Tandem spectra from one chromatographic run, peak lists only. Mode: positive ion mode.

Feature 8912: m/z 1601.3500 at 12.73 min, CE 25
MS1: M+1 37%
m/z       int
86.0968   3.4
184.0728  100.0
185.0765  5.8

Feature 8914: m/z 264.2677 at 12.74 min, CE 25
m/z       int
82.0656   1.4
264.2679  100.0

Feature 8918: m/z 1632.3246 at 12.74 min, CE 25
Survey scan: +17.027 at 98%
m/z       int
86.0968   4.7
184.0729  100.0
185.0766  13.2
186.0775  4.6
816.6483  4.9

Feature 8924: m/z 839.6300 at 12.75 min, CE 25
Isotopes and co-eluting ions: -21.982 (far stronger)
m/z       int
86.0968   7.9
146.9816  13.2
184.0730  100.0
634.5844  4.2
656.5641  10.5
780.5604  8.9
839.6324  12.4

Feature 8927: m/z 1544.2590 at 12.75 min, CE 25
m/z       int
184.0730  100.0
185.0765  5.9

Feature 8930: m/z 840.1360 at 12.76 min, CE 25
m/z       int
86.0968   6.2
146.9816  8.1
184.0730  100.0
185.0765  3.2
656.5640  5.3
780.5603  4.1

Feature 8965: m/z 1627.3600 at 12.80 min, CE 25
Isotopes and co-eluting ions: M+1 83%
m/z       int
86.0968   3.9
184.0729  100.0
185.0765  5.6
813.6832  4.2
814.6860  4.2

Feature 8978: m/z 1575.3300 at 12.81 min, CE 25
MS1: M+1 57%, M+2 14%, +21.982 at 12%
m/z       int
86.0968   3.1
184.0729  100.0
185.0766  6.1
787.6674  4.5
788.6705  4.5

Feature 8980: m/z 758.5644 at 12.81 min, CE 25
m/z       int
86.0969   3.4
95.0858   3.7
184.0730  100.0
299.0612  8.1
359.0273  3.4
364.2602  4.9
365.2641  7.1
366.2659  3.1
366.3095  3.1
393.3365  14.1
394.3395  29.4
395.3423  21.3
617.5848  6.2
758.5725  4.8

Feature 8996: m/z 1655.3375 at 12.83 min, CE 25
m/z       int
86.0968   4.2
184.0730  100.0
842.6622  5.5

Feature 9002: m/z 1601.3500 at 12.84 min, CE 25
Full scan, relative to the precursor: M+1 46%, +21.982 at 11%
m/z       int
86.0968   3.3
184.0729  100.0
185.0766  5.6

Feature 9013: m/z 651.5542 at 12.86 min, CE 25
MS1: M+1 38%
m/z       int
633.6364  2.4
651.5498  100.0

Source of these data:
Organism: Homo sapiens
Mass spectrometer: ABI Sciex 6600 TripleTOF
This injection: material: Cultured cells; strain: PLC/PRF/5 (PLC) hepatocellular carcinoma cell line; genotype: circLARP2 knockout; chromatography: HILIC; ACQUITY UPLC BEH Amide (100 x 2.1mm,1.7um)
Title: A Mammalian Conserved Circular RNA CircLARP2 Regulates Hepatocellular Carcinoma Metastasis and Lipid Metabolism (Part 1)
